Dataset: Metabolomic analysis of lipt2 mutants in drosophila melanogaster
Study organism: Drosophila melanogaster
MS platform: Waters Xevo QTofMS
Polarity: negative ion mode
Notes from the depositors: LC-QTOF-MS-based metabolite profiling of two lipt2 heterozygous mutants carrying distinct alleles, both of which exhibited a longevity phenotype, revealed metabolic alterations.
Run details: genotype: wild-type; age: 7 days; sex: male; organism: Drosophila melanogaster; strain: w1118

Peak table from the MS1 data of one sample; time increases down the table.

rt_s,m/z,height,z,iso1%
7,158.992,5.8e0,-,-
8,242.967,8.1e0,-,-
8,60.022,6.1e0,-,-
14,218.007,1.0e1,-,-
17,231.974,2.0e0,-,-
21,255.112,1.4e1,-,-
22,403.010,1.6e1,-,-
23,60.015,7.3e0,-,-
25,61.022,3.0e0,-,-
26,378.845,7.2e0,-,-
27,102.024,5.1e0,-,-
28,177.041,8.1e0,-,-
28,296.140,5.1e0,-,-
29,725.234,8.1e0,-,-
29,155.061,4.1e0,-,-
30,129.021,1.5e1,-,-
31,563.188,1.2e1,-,-
31,152.089,5.1e0,-,-
31,111.012,8.1e0,-,-
34,89.023,1.4e1,-,-
35,128.002,3.0e0,-,-
36,142.025,1.5e1,-,-
36,187.015,4.1e0,-,-
37,131.041,3.0e0,-,-
38,158.987,7.1e0,-,-
38,99.005,3.0e0,-,-
39,118.919,1.5e1,-,-
41,216.034,2.0e0,-,-
42,359.123,1.4e1,-,-
43,228.069,7.1e0,-,-
44,118.915,9.7e0,-,-
45,215.036,6.1e0,-,-
45,240.973,1.4e1,-,-
45,145.060,7.1e0,-,-
46,111.018,3.0e0,-,-
47,508.150,1.5e1,-,-
50,208.048,5.1e0,-,-
50,61.014,2.0e0,-,-
51,422.114,1.3e1,-,-
54,146.379,1.0e1,-,-
54,101.022,1.0e1,-,-
54,98.023,6.1e0,-,-
54,208.990,3.0e0,-,-
55,228.050,1.5e1,-,-
56,275.126,1.3e1,-,-
56,230.001,9.1e0,-,-
56,96.969,4.1e0,-,-
57,105.017,4.0e0,-,-
59,140.010,9.8e0,-,-
59,154.064,3.0e0,-,-
60,179.060,8.1e0,-,-
61,71.013,1.5e1,-,-
61,72.994,1.2e1,-,-
63,314.909,1.0e1,-,-
64,379.078,1.1e1,-,-
64,232.902,5.1e0,-,-
64,60.017,4.4e0,-,-
65,216.931,8.1e0,-,-
66,92.931,5.1e0,-,-
66,116.976,1.0e1,-,-
67,315.009,9.1e0,-,-
68,126.999,1.4e1,-,-
68,253.078,1.1e1,-,-
68,149.050,6.1e0,-,-
68,117.022,4.4e0,-,-
68,178.050,3.0e0,-,-
68,87.013,2.0e0,-,-
70,189.000,5.3e0,-,-
70,87.045,2.0e0,-,-
71,202.099,1.1e1,-,-
71,85.028,9.7e0,-,-
71,89.023,8.1e0,-,-
71,347.024,5.1e0,-,-
71,88.041,2.0e0,-,-
72,174.013,1.5e1,-,-
72,92.932,8.1e0,-,-
72,128.037,5.1e0,-,-
72,475.114,3.0e0,-,-
73,74.942,1.1e1,-,-
73,124.011,8.1e0,-,-
75,220.924,6.1e0,-,-
75,277.048,2.0e0,-,-
77,114.058,3.0e0,-,-
77,116.898,1.2e1,-,-
79,142.975,1.3e1,-,-
80,142.025,5.1e0,-,-
80,149.045,3.0e0,-,-
80,72.940,2.0e0,-,-
82,188.973,6.1e0,-,-
82,101.023,4.1e0,-,-
82,157.991,4.1e0,-,-
84,114.054,5.3e0,-,-
87,231.032,1.1e1,-,-
87,146.041,5.3e0,-,-
89,146.962,8.0e0,-,-
90,158.988,5.1e0,-,-
92,60.017,7.1e0,-,-
95,173.010,4.1e0,-,-
96,116.968,6.1e0,-,-
97,242.081,6.1e0,-,-
100,158.988,4.1e0,-,-
101,142.018,7.6e0,-,-
101,114.056,3.0e0,-,-
103,242.968,8.1e0,-,-
103,253.070,4.1e0,-,-
103,60.016,5.1e0,-,-
105,201.021,5.1e0,-,-
105,182.973,3.0e0,-,-
106,142.975,1.5e1,-,-
106,87.044,3.0e0,-,-
109,60.019,6.1e0,-,-
110,244.964,6.1e0,-,-
110,114.051,4.1e0,-,-
112,218.000,1.0e1,-,-
112,103.046,8.1e0,-,-
113,96.969,1.2e1,-,-
115,116.973,4.1e0,-,-
115,188.972,6.1e0,-,-
115,253.074,5.1e0,-,-
116,201.027,6.1e0,-,-
117,299.013,7.1e0,-,-
119,142.017,1.1e1,-,-
120,186.956,3.0e0,-,-
122,142.976,1.4e1,-,-
122,60.017,3.0e0,-,-
122,299.003,6.1e0,-,-
122,78.956,5.1e0,-,-
122,91.005,3.0e0,-,-
123,142.021,1.5e1,-,-
123,61.022,2.0e0,-,-
124,114.052,5.1e0,-,-
127,78.960,7.1e0,-,-
127,188.974,6.1e0,-,-
128,60.016,5.1e0,-,-
130,96.969,1.3e1,-,-
130,259.022,3.7e0,-,-
131,60.016,5.1e0,-,-
131,114.053,5.8e0,-,-
136,242.965,9.1e0,-,-
136,60.020,6.1e0,-,-
137,201.026,5.1e0,-,-
137,157.999,4.1e0,-,-
138,168.841,2.0e0,-,-
138,119.037,1.5e1,-,-
138,158.996,8.1e0,-,-
138,244.968,6.1e0,-,-
138,89.018,3.0e0,-,-
139,142.025,1.0e1,-,-
141,105.016,3.0e0,-,-
143,174.103,3.0e0,-,-
143,91.004,3.0e0,-,-
144,188.969,8.1e0,-,-
148,128.958,8.1e0,-,-
148,284.985,4.1e0,-,-
150,201.021,4.1e0,-,-
150,114.059,3.0e0,-,-
151,60.020,5.1e0,-,-
155,91.002,4.8e0,-,-
157,284.997,2.0e0,-,-
157,174.112,2.0e0,-,-
158,221.000,2.0e0,-,-
160,188.971,1.0e1,-,-
164,128.002,2.0e0,-,-
166,240.972,1.0e1,-,-
166,128.965,7.1e0,-,-
166,215.055,1.1e1,-,-
167,326.114,1.1e1,-,-
167,142.018,8.1e0,-,-
168,201.020,3.0e0,-,-
169,182.968,4.6e0,-,-
170,96.967,6.1e0,-,-
170,114.051,3.0e0,-,-
173,240.972,1.4e1,-,-
173,144.045,1.0e1,-,-
173,158.063,9.1e0,-,-
173,96.969,8.1e0,-,-
176,242.973,6.1e0,-,-
176,218.996,4.1e0,-,-
176,158.068,7.1e0,-,-
177,102.954,3.0e0,-,-
178,158.994,5.1e0,-,-
179,188.969,8.1e0,-,-
182,60.017,1.2e1,-,-
185,60.020,9.1e0,-,-
185,284.986,5.8e0,-,-
185,128.956,4.1e0,-,-
185,147.066,4.1e0,-,-
188,89.023,4.1e0,-,-
189,116.973,4.1e0,-,-
191,118.919,1.2e1,-,-
192,102.956,4.1e0,-,-
194,89.025,8.1e0,-,-
194,104.951,2.0e0,-,-
194,244.973,8.1e0,-,-
195,240.968,1.3e1,-,-
195,72.940,3.0e0,-,-
195,228.156,3.0e0,-,-
196,60.016,6.1e0,-,-
198,299.002,7.5e0,-,-
199,184.959,2.0e0,-,-
201,133.051,1.4e1,-,-
201,223.022,4.1e0,-,-
201,112.043,3.0e0,-,-
201,90.999,3.0e0,-,-
203,201.021,4.9e0,-,-
204,185.011,5.1e0,-,-
204,158.987,5.1e0,-,-
206,206.988,3.0e0,-,-
208,170.838,1.1e1,-,-
208,96.972,6.1e0,-,-
208,172.833,6.1e0,-,-
208,195.051,3.0e0,-,-
210,105.016,3.0e0,-,-
211,89.025,9.1e0,-,-
211,188.977,9.1e0,-,-
213,218.011,1.2e1,-,-
214,128.958,1.0e1,-,-
215,60.020,7.1e0,-,-
216,105.018,5.1e0,-,-
216,87.049,5.1e0,-,-
220,60.014,5.1e0,-,-
221,122.028,9.1e0,-,-
222,93.034,9.1e0,-,-
224,117.018,5.0e0,-,-
224,112.042,4.1e0,-,-
225,132.949,3.0e0,-,-
226,223.023,5.1e0,-,-
229,230.050,1.1e1,-,-
229,228.045,7.9e0,-,-
229,96.967,6.1e0,-,-
229,134.861,4.1e0,-,-
229,105.015,3.0e0,-,-
229,114.051,3.0e0,-,-
230,188.972,6.1e0,-,-
230,73.030,4.1e0,-,-
230,144.971,3.0e0,-,-
231,102.956,5.1e0,-,-
231,143.690,2.0e0,-,-
233,170.833,7.1e0,-,-
233,117.021,6.4e0,-,-
234,142.972,1.5e1,-,-
235,194.981,2.0e0,-,-
236,228.162,1.0e1,-,-
236,158.993,6.1e0,-,-
236,223.013,3.0e0,-,-
237,116.968,3.0e0,-,-
238,117.020,1.4e1,-,-
238,114.059,3.0e0,-,-
239,128.964,7.8e0,-,-
240,142.016,1.1e1,-,-
241,103.042,3.0e0,-,-
243,143.979,4.1e0,-,-
245,122.026,1.2e1,-,-
245,220.999,4.0e0,-,-
246,760.082,1.2e1,-,-
246,71.013,1.6e1,-,-
247,133.960,5.7e0,-,-
248,87.008,1.0e1,-,-
251,131.034,8.1e0,-,-
252,203.981,6.1e0,-,-
253,118.921,9.1e0,-,-
253,72.939,2.0e0,-,-
255,284.997,4.1e0,-,-
255,172.834,4.1e0,-,-
256,101.026,7.1e0,-,-
256,129.015,7.1e0,-,-
257,96.963,8.1e0,-,-
257,232.983,6.1e0,-,-
257,170.833,6.1e0,-,-
257,61.018,5.1e0,-,-
257,99.010,3.0e0,-,-
257,60.020,8.7e0,-,-
257,83.015,2.0e0,-,-
258,128.956,9.1e0,-,-
259,242.969,1.0e1,-,-
260,223.016,4.1e0,-,-
261,232.995,6.1e0,-,-
261,87.008,5.1e0,-,-
262,142.019,1.4e1,-,-
262,172.841,6.1e0,-,-
262,99.049,2.0e0,-,-
262,662.092,3.0e0,-,-
266,87.045,8.1e0,-,-
266,125.043,4.1e0,-,-
266,191.089,3.0e0,-,-
266,91.003,3.0e0,-,-
267,60.016,6.1e0,-,-
267,143.016,5.1e0,-,-
268,73.036,2.0e0,-,-
271,133.016,6.1e0,-,-
271,144.977,5.1e0,-,-
272,201.030,7.1e0,-,-
274,158.991,7.1e0,-,-
276,102.955,3.0e0,-,-
276,157.989,1.1e0,-,-
277,60.017,6.1e0,-,-
280,128.036,3.0e0,-,-
281,182.965,6.1e0,-,-
283,256.042,1.4e1,-,-
284,96.965,1.1e1,-,-
284,152.988,9.1e0,-,-
285,142.018,1.0e1,-,-
286,60.020,1.0e1,-,-
287,89.027,1.1e1,-,-
287,242.963,7.1e0,-,-
288,228.162,5.1e0,-,-
290,118.925,8.1e0,-,-
291,209.007,3.0e0,-,-
293,60.020,6.0e0,-,-
294,166.999,1.0e1,-,-
294,184.063,9.0e0,-,-
294,174.828,8.1e0,-,-
294,61.019,5.1e0,-,-
294,206.978,3.0e0,-,-
294,83.021,2.3e0,-,-
295,133.015,1.1e1,-,-
296,117.054,1.6e1,-,-
296,85.027,3.0e0,-,-
297,96.970,1.2e1,-,-
297,128.008,6.1e0,-,-
297,171.063,5.1e0,-,-
297,280.135,4.7e0,-,-
299,242.967,7.1e0,-,-
299,201.025,5.1e0,-,-
299,87.008,2.0e0,-,-
301,158.994,8.1e0,-,-
302,87.047,9.1e0,-,-
302,201.025,5.1e0,-,-
302,232.988,7.1e0,-,-
303,424.933,1.0e1,-,-
303,60.017,9.1e0,-,-
303,470.939,4.1e0,-,-
303,91.010,4.1e0,-,-
303,115.007,4.1e0,-,-
306,142.019,1.4e1,-,-
306,228.163,6.1e0,-,-
306,70.947,6.1e0,-,-
306,85.031,2.0e0,-,-
307,133.021,1.1e1,-,-
308,184.061,8.1e0,-,-
308,216.918,6.5e0,-,-
308,133.014,6.1e0,-,-
308,611.150,5.1e0,-,-
311,60.019,9.1e0,-,-
312,131.035,1.1e1,-,-
313,554.146,1.5e1,-,-
313,87.045,1.2e1,-,-
313,182.972,5.1e0,-,-
313,223.021,3.3e0,-,-
315,144.973,5.1e0,-,-
315,144.070,3.0e0,-,-
315,204.114,2.0e0,-,-
318,128.956,1.0e1,-,-
320,634.132,1.2e1,-,-
321,142.024,1.2e1,-,-
322,207.013,1.4e1,-,-
322,142.018,8.1e0,-,-
323,102.953,5.1e0,-,-
323,61.021,3.0e0,-,-
323,360.981,9.6e0,-,-
323,60.017,6.1e0,-,-
324,101.020,2.0e0,-,-
325,240.971,1.1e1,-,-
325,96.968,1.1e1,-,-
325,223.020,5.1e0,-,-
325,242.963,9.1e0,-,-
326,218.011,8.1e0,-,-
326,188.977,6.7e0,-,-
327,168.839,7.1e0,-,-
327,158.992,7.1e0,-,-
327,120.039,4.0e0,-,-
328,172.830,7.6e0,-,-
328,87.045,7.1e0,-,-
328,128.957,7.1e0,-,-
328,354.518,6.9e0,-,-
329,222.074,2.0e0,-,-
330,96.962,9.1e0,-,-
330,103.041,3.0e0,-,-
331,188.973,1.5e1,-,-
332,263.960,2.0e0,-,-
333,232.990,1.3e1,-,-
334,158.988,6.1e0,-,-
334,158.004,4.1e0,-,-
335,172.102,8.3e0,-,-
336,60.017,1.1e1,-,-
338,89.024,6.1e0,-,-
338,121.028,3.0e0,-,-
339,242.966,9.1e0,-,-
339,70.943,2.0e0,-,-
339,159.067,2.0e0,-,-
341,142.020,1.3e1,-,-
342,101.026,1.2e1,-,-
343,602.996,1.1e1,-,-
344,199.941,6.1e0,-,-
346,115.005,6.8e0,-,-
347,179.050,5.1e0,-,-
348,114.057,3.0e0,-,-
348,142.019,1.4e1,-,-
348,172.832,1.3e1,-,-
348,125.036,5.1e0,-,-
